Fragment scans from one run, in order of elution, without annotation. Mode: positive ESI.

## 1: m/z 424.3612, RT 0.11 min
Large (over 30%) | 239.1497; 407.3372; 424.3634
Medium (5 to 30%) | 89.0609; 133.0872; 151.0956; 177.1118
Small (up to 5%) | 195.1220; 208.1716; 238.1148; 325.2822

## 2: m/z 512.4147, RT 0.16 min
Large (over 30%) | 327.2010; 512.4150
Medium (5 to 30%) | 133.0839; 495.3869
Small (up to 5%) | 89.0607; 177.1118; 283.1729

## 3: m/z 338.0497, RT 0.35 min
Large (over 30%) | 177.0433; 179.0401
Medium (5 to 30%) | 71.0390; 88.0646; 90.0611; 105.0899; 124.0390; 230.0477; 232.0418; 285.0446
Small (up to 5%) | 73.0347; 126.0371; 141.0680; 194.0699; 196.0659; 265.0248; 303.2179; 321.1792; 321.2219

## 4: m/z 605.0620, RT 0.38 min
Large (over 30%) | 112.8962; 260.9280; 276.8998; 335.1262; 351.0967; 440.9067; 506.9368; 507.0352; 507.2041; 522.9158; 531.1168
Medium (5 to 30%) | 136.9395; 166.9506; 177.1095; 218.9482; 234.9166; 284.9740; 292.8762; 294.8720; 300.9514; 307.0942; 332.9014; 409.0579; 424.9343; 425.0480; 433.1023; 506.8272; 507.1829; 523.2956; 529.1852; 531.1636; 544.8718; 561.2532; 567.3262; 570.3558; 588.3912

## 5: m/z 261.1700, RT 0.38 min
Large (over 30%) | 96.9201; 157.0800; 243.1518
Medium (5 to 30%) | 55.0561; 69.0674; 83.0834; 111.0772; 120.9604; 121.0986; 139.0695; 139.1086; 169.0792; 175.0941; 178.9742; 185.1118; 200.9487; 207.1220; 225.1365; 226.1727
Small (up to 5%) | 67.0601; 95.0836; 96.9590; 98.9689; 123.0731; 136.9373; 171.0929; 178.9185; 226.1023; 226.1351; 226.1429

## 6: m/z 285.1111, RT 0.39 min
Large (over 30%) | 120.9661; 202.9686; 285.1086
Medium (5 to 30%) | 104.9929; 112.8959
Small (up to 5%) | 186.9939; 199.1338; 225.0308

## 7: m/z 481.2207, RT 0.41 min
Large (over 30%) | 481.2239
Medium (5 to 30%) | 136.9400; 218.9429; 234.9161; 300.9457; 316.9207; 382.9483
Small (up to 5%) | 202.9679; 284.9729; 383.0218; 398.9260

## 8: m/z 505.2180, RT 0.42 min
Large (over 30%) | 505.2167
Small (up to 5%) | 136.9397; 218.9398; 226.9921; 234.9180; 243.0151; 308.8531; 309.0545; 309.1054; 323.0731; 325.0267; 325.0640; 325.1402; 406.8240; 407.0272; 407.0682; 407.1212; 407.2055; 423.2059; 445.1047; 456.2491; 470.2856; 470.3188; 488.3344; 503.6048

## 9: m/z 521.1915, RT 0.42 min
Large (over 30%) | 521.1912
Medium (5 to 30%) | 486.3140
Small (up to 5%) | 229.1422; 230.1454; 243.0197; 257.1765; 258.1770; 316.2212; 325.1395; 400.2398; 428.2699; 504.3245

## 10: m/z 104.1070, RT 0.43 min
Large (over 30%) | 58.0686; 60.0844; 104.1089
Small (up to 5%) | 59.0754

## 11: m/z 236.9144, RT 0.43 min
Large (over 30%) | 136.9403; 138.9382; 236.9153
Medium (5 to 30%) | 176.8749

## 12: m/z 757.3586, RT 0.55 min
Large (over 30%) | 425.1379; 453.1655
Medium (5 to 30%) | 342.2653; 343.2666; 371.1846; 437.1940; 455.1666
Small (up to 5%) | 415.2071; 432.2331; 454.1740

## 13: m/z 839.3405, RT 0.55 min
Large (over 30%) | 425.1356; 453.1657
Medium (5 to 30%) | 839.3378

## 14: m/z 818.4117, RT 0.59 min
Large (over 30%) | 415.2107; 432.2378
Medium (5 to 30%) | 119.0854; 281.1372; 387.1792; 404.2069; 818.4095
Small (up to 5%) | 135.0803

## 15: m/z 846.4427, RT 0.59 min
Large (over 30%) | 415.2098; 432.2364
Medium (5 to 30%) | 119.0855; 135.0804; 281.1382; 846.4391
Small (up to 5%) | 295.1172; 397.2010

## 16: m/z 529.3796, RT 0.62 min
Large (over 30%) | 529.3809
Medium (5 to 30%) | 89.0613; 115.0874; 119.0887; 133.0870; 145.1208; 343.2467; 416.2146; 469.2632; 494.3827; 511.3170; 520.8715
Small (up to 5%) | 101.0983; 115.1113; 131.1027; 135.0854; 143.1561; 159.1379; 177.1093; 191.1280; 205.1461; 239.1642; 257.1725; 399.2683; 415.2157; 425.2603; 453.1773; 476.3873; 494.3120; 494.3347; 494.3974; 512.3385; 512.3652; 521.3661; 521.3801; 524.0278

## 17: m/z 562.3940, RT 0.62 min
Large (over 30%) | 527.3550; 545.3668
Medium (5 to 30%) | 229.1442; 257.1748; 271.1908; 343.2518; 357.2620; 415.2155; 441.2860
Small (up to 5%) | 171.1016; 357.2303; 485.3055

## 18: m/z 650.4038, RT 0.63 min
Large (over 30%) | 219.1749; 650.4050
Medium (5 to 30%) | 415.2104
Small (up to 5%) | 119.0861; 135.0802; 203.1422; 432.2422; 437.1953; 454.1789; 615.3983

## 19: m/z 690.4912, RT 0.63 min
Large (over 30%) | 690.4931
Medium (5 to 30%) | 415.2137; 432.2388; 655.4016
Small (up to 5%) | 59.0516; 89.0613; 119.0876; 131.1089; 133.0872; 135.0827; 145.1222; 147.1034; 159.1376; 177.1146; 189.1500; 191.1273; 203.1654; 229.1424; 235.1582; 247.1875; 276.2007; 279.1763; 281.1403; 295.1203; 427.2693; 437.1923; 438.2061; 453.1687; 481.3322; 485.3120; 513.3350; 673.4189; 673.4700; 681.9653; 682.4670; 688.2834

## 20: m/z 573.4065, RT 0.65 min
Large (over 30%) | 513.1814; 573.4104
Medium (5 to 30%) | 453.1585; 564.8910
Small (up to 5%) | 89.0609; 133.0862; 145.1227; 159.1369; 177.1104; 203.1624; 249.1738; 319.0841; 323.2060; 379.1072; 514.1851; 538.4026; 556.3538; 556.4231; 565.3925

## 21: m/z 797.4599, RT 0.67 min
Large (over 30%) | 383.2415; 437.1955; 453.1687
Small (up to 5%) | 382.2373; 383.1853; 415.2137; 438.1938; 455.1694

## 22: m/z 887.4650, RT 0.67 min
Large (over 30%) | 473.2653
Small (up to 5%) | 887.4744

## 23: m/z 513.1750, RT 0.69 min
Large (over 30%) | 513.1801
Medium (5 to 30%) | 379.1074; 453.1603
Small (up to 5%) | 99.0931; 124.9904; 171.1022; 185.0146; 191.0376; 215.0389; 217.0531; 229.0536; 233.0485; 245.0379; 259.0660; 275.0598; 277.0764; 289.0728; 319.0856

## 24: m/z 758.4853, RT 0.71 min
Large (over 30%) | 344.2799
Medium (5 to 30%) | 437.1946; 438.1982; 758.4838
Small (up to 5%) | 415.2130

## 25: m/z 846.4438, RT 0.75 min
Large (over 30%) | 415.2104
Medium (5 to 30%) | 119.0861; 281.1384; 432.2372; 846.4393
Small (up to 5%) | 135.0808

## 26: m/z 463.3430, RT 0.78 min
Large (over 30%) | 446.2734; 463.3433
Medium (5 to 30%) | 159.1355; 258.1773; 418.2231; 428.2730; 445.3279; 454.8299
Small (up to 5%) | 57.0794; 59.0506; 59.0626; 89.0606; 101.0995; 103.0776; 117.0944; 119.0829; 133.0896; 145.1211; 147.1074; 177.1116; 191.1278; 203.1623; 245.1465; 249.1694; 257.1776; 277.2053; 336.7497; 342.0163; 381.2672; 399.3223; 407.3098; 409.3102; 427.3135; 428.3134; 445.3563; 455.3308

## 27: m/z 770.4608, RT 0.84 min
Large (over 30%) | 339.2335; 770.4635
Medium (5 to 30%) | 283.1705; 415.2137
Small (up to 5%) | 355.2452

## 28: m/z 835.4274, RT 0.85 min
Large (over 30%) | 421.2172; 437.1930
Small (up to 5%) | 420.2101; 451.2320

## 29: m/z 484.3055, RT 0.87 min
Large (over 30%) | 467.3637; 484.3041
Medium (5 to 30%) | 88.1135; 100.1131; 389.3427; 403.3579; 413.3418; 431.3552; 449.3649
Small (up to 5%) | 59.0516; 88.0760; 115.1132; 133.0670; 149.1289; 159.1378; 173.1534; 217.1876; 251.1288; 263.2077; 273.2564; 275.2279; 277.2021; 291.2289; 301.2521; 313.2536; 319.2630; 331.2698; 367.2902; 371.3351; 385.3472; 395.3265; 467.2845

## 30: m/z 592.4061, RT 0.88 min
Large (over 30%) | 557.3682; 592.4058
Medium (5 to 30%) | 287.1846; 329.2324; 471.2950; 499.3238
Small (up to 5%) | 301.2002; 315.2136; 575.3807

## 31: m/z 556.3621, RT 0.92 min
Large (over 30%) | 556.3647
Medium (5 to 30%) | 100.1134; 371.2275; 457.2589; 521.4207
Small (up to 5%) | 83.0863; 119.0869; 133.0706; 133.0857; 133.0975; 135.0814; 161.1331; 177.0955; 177.1117; 230.2481; 261.1121; 263.1287; 279.2347; 305.1743; 327.1965; 347.2968; 397.2020; 438.1986; 439.2505; 482.1765; 483.1688; 496.1664; 503.4119; 515.3672; 521.3371; 521.4607; 538.3401; 539.3221; 539.3578; 539.4233; 554.5933

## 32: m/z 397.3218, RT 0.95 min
Large (over 30%) | 85.0294; 119.0859
Medium (5 to 30%) | 86.0320; 133.0656; 135.0805; 263.1269; 337.2086; 380.3136; 388.7850
Small (up to 5%) | 60.0840; 91.0542; 107.0847; 144.1041; 145.1037; 171.1159; 217.1978; 218.2061; 337.1659; 338.2460

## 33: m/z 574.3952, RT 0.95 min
Large (over 30%) | 453.2837; 539.3557; 557.3714
Medium (5 to 30%) | 133.1031; 178.1206; 197.1176; 255.1596; 257.1788; 269.1743; 283.1925; 285.2017; 301.2026; 315.2148; 343.2483; 357.2666; 371.2827; 416.2642; 454.1744; 514.1829; 557.4178
Small (up to 5%) | 89.0643; 118.1227; 123.0786; 134.0929; 177.1097; 230.2485; 371.2968; 455.2247; 471.3036; 481.3147; 557.4491

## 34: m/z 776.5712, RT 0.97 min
Large (over 30%) | 741.4794
Medium (5 to 30%) | 229.1433; 315.2165; 427.2704; 485.3125; 513.3433; 571.3865; 655.4124; 683.4384; 759.4869
Small (up to 5%) | 257.1744

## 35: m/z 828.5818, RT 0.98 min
Large (over 30%) | 828.5784
Medium (5 to 30%) | 372.3123; 415.2159
Small (up to 5%) | 103.0794; 119.0845; 133.0854; 145.1179; 159.1358; 177.1108; 189.1498; 203.1636; 205.1481; 219.1561; 235.1547; 247.1885; 263.1283; 279.1838; 293.1927; 337.2285; 396.2996; 397.1892; 397.2028; 414.2246; 432.2402; 437.1854; 438.1877; 456.3068; 515.3848; 516.3888; 529.2054; 530.2094; 616.1804; 676.4799; 820.0695; 825.8391; 825.9127

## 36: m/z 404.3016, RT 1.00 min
Large (over 30%) | 199.1692; 229.1447; 387.1810; 387.2720; 404.2972
Medium (5 to 30%) | 105.0691; 121.0648; 125.0942; 133.0653; 134.0682; 171.1069; 227.1973; 252.1358; 253.1306; 267.1186; 321.2227; 322.1844; 331.1310; 369.2601; 387.2390; 395.7936
Small (up to 5%) | 88.1134; 159.1241; 193.1255; 255.2342; 257.1725; 257.1816; 281.1136; 305.2268; 313.1486; 369.2954; 387.3268

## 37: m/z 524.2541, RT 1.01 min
Large (over 30%) | 395.1018; 451.1645
Medium (5 to 30%) | 331.1293; 377.0928; 387.1870; 433.1543; 507.2328; 524.2615
Small (up to 5%) | 507.3603

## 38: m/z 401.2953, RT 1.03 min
Large (over 30%) | 88.1138; 401.2974
Medium (5 to 30%) | 88.0778; 89.1156; 133.0652; 134.0685; 188.1130; 233.1162; 234.1202; 365.2879; 383.2927; 384.1920
Small (up to 5%) | 59.0635; 119.0836; 120.0912; 131.0922; 145.0986; 149.1024; 157.1002; 159.1170; 160.1196; 187.1105; 187.1499; 338.1792; 383.3255; 384.2528

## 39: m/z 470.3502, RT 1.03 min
Large (over 30%) | 389.3436; 417.3335; 435.3450; 453.3562; 461.8370
Medium (5 to 30%) | 59.0532; 74.0982; 88.1131; 100.1109; 103.0766; 159.1344; 173.1456; 177.1087; 184.0779; 235.1539; 263.1284; 271.2508; 275.2673; 291.2672; 299.7284; 371.3253; 375.3353; 393.3389; 399.3147; 399.3344; 407.3533; 411.2168; 416.3406; 416.3562; 452.3800; 453.2360
Small (up to 5%) | 104.1068; 185.0798; 301.2428; 335.1259; 381.3026

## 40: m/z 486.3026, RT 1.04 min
Large (over 30%) | 469.2787; 469.3711; 486.3042
Medium (5 to 30%) | 88.1125; 257.1730; 405.3705; 415.3565; 433.3695; 451.3805
Small (up to 5%) | 119.0880; 133.0860; 171.1002; 173.0732; 173.1355; 389.3385; 391.3490; 411.2311; 443.2819

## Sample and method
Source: Homo sapiens
Method: positive mode
Clinical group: Sudden Infant Death Syndrome
Material: postmortem serum
Data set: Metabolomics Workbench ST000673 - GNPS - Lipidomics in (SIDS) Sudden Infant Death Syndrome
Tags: Metabolomics Workbench, ST000673, MS analysis
MassIVE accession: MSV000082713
